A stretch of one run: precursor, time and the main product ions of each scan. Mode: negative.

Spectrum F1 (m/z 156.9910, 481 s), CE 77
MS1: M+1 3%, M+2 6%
59.0139:100 61.9884:14

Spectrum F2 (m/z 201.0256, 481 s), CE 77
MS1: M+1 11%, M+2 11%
59.0139:100 157.0361:5 201.0260:5

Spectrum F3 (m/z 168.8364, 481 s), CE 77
43.0499:1 48.0266:1 116.9311:1 126.9040:2 168.8364:100

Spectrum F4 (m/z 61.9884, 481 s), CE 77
45.9935:7 61.9885:100

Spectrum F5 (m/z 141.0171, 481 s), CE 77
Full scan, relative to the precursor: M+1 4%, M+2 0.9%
59.0139:100

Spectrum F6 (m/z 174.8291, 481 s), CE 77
52.9604:4 59.0140:5 61.9922:5 174.8281:100

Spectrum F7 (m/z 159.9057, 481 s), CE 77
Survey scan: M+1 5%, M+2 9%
47.9839:18 56.2099:21 56.3692:18 56.8606:20 61.9885:100 85.8470:19 86.1742:25 107.0787:24 147.5330:21

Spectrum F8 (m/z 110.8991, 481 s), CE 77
41.9986:93 43.8144:14 67.4672:12 110.8994:100

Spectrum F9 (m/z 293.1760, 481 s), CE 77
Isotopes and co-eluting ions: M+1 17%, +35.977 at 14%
178.9504:9 193.1594:13 220.1481:49 221.1547:100 236.1064:63

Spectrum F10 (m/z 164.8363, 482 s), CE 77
42.6773:80 50.1547:87 58.3778:92 66.4588:87 82.9633:81 134.2564:100

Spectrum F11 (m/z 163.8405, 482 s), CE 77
48.2782:62 53.6417:52 55.4277:60 65.7166:60 69.1737:53 147.0446:100

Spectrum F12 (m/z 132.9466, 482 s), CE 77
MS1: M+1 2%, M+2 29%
43.5625:11 59.0140:100 60.7472:13

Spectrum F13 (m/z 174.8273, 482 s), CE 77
40.2016:85 49.6598:100 102.2194:85 124.1412:87 129.1474:94

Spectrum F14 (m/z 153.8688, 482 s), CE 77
47.9995:100 60.6949:10 65.7967:10 70.5928:10 112.0884:12

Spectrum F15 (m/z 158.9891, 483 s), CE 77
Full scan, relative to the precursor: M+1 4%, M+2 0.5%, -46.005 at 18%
59.0139:100 61.0182:5

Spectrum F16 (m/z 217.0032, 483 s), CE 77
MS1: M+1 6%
59.0139:100 174.9924:30 217.0030:7

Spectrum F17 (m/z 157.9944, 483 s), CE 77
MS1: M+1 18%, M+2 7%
44.7560:4 59.0139:100 60.0173:95 105.3554:4

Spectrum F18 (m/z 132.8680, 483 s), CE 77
40.3890:8 53.3682:9 59.0139:100 119.1865:8 132.8679:75

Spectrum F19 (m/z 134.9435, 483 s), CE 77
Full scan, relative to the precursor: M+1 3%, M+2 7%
47.0718:26 59.0141:100 65.0146:32 92.0258:29

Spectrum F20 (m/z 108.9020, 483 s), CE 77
104.3751:23 108.9021:100

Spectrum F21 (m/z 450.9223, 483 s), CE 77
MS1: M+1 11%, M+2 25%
59.0139:100 156.9908:28

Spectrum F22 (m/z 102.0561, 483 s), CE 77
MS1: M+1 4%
57.8789:9 102.0562:100

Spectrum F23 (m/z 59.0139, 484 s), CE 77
59.0139:100

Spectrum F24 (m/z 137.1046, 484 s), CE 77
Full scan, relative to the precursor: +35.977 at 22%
132.2829:5 137.1047:100

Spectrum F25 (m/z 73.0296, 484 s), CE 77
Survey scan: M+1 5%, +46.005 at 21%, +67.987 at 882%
51.2419:7 73.0296:100

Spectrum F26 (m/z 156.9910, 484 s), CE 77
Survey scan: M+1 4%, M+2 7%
59.0139:100

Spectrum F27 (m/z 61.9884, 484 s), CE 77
45.9935:8 61.9884:100

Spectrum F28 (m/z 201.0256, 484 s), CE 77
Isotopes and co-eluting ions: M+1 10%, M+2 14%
59.0139:100 157.0360:6 201.0255:6

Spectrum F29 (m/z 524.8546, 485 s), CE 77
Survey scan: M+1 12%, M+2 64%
59.0138:53 107.5454:12 124.0205:10 132.9468:100

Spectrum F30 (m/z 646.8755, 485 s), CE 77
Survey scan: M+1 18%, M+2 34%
156.9910:100

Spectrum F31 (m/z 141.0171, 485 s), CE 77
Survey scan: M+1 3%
59.0139:100

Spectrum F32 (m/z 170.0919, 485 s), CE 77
49.0626:19 72.0091:55 153.0657:100 170.0924:75

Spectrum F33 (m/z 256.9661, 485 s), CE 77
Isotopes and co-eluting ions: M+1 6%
59.0139:100

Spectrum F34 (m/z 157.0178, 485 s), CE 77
59.0139:100

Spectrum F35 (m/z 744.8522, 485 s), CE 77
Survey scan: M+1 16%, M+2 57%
156.9909:100

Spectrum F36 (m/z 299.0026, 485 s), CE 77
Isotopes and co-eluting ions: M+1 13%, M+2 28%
54.1164:13 59.0139:100 65.6010:16 86.4259:14 105.3683:18 201.0259:60 257.5463:20

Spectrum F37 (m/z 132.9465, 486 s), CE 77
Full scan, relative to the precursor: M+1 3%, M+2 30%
41.0670:6 59.0139:100

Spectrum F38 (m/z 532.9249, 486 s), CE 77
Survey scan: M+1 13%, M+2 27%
59.0140:100 72.9332:13 141.0169:82 505.0917:15

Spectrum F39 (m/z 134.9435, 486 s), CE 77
48.0586:19 59.0138:100 92.0257:26

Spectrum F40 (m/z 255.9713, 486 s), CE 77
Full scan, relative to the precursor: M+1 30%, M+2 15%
59.0139:100 60.0175:42 107.0811:14

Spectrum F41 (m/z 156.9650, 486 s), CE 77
59.0139:100

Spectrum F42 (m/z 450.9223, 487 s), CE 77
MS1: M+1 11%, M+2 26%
59.0139:100 156.9911:42

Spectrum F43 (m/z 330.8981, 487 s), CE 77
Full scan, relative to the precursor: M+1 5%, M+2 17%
59.0141:100 70.8017:28 117.4199:28 119.6608:35 134.9439:51 172.4000:32

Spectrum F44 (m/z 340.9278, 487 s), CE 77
59.0140:100 89.9629:27 189.9441:26 336.3229:27

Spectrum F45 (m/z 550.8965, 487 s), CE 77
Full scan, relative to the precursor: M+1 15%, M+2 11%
59.0140:100 61.9886:49 95.0519:26 481.9545:32

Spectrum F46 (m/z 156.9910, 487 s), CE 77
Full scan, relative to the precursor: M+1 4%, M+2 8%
59.0139:100

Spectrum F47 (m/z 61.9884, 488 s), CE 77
45.9935:7 61.9885:100

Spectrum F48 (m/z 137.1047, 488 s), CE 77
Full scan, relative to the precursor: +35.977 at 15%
41.2036:5 43.6389:5 44.2473:5 44.7712:4 48.6621:4 63.5891:5 84.9289:5 90.9104:5 118.7454:5 137.1049:100

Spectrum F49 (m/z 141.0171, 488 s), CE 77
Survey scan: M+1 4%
59.0139:100

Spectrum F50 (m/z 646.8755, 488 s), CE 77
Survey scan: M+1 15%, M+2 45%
156.9910:100

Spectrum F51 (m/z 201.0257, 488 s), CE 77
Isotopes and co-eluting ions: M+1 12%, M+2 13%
59.0139:100 157.0358:6 201.0261:5

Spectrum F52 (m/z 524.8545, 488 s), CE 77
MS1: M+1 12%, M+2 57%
59.0140:59 94.0839:17 132.9468:100 304.8551:15 373.0585:21

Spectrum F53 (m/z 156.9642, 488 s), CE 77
59.0139:100

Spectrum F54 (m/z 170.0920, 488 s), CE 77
72.0093:58 153.0659:100 159.1052:22 170.0921:68

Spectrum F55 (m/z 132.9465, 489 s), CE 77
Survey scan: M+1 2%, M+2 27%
48.8678:12 59.0140:100 66.6270:10 74.2322:11 75.3119:11 98.5579:12

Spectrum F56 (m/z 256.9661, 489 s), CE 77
50.7769:8 59.0140:100 82.6813:7 137.9304:6 162.1589:8

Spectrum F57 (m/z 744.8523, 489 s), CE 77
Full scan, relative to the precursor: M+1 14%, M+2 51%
99.7755:6 118.8189:6 151.2970:6 156.9911:100 417.5280:7 620.4879:6

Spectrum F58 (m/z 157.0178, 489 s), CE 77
59.0139:100

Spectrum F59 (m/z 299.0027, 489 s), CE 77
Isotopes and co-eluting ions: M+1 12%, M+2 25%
59.0138:100 64.4649:14 93.5385:17 108.1974:15 117.1697:15 142.5743:16 153.4503:15 162.1446:16 201.0264:44

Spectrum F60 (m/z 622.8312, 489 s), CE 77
80.6825:18 90.2895:16 99.7773:19 132.9469:100 225.3638:17 390.0172:18

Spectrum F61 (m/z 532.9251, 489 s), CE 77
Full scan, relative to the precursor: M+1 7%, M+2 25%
59.0139:91 141.0176:100 198.8923:19 259.9182:18 304.0290:21 315.8150:21 364.2070:26 391.8815:21

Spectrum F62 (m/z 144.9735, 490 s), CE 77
43.6708:18 44.9982:100 46.8086:18 46.9480:22 52.6241:21 59.0140:69 68.2780:20 105.2668:19 120.4366:18 125.2821:21

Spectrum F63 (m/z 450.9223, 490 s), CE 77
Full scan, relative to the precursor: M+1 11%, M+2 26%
59.0139:100 156.9911:40

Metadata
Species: Escherichia coli
Instrument: Thermo Orbitrap Exploris 240
Time: 2 h
Strain: clinical isolate
Dose: 4x MIC
Material: bacterial cell pellet
Title: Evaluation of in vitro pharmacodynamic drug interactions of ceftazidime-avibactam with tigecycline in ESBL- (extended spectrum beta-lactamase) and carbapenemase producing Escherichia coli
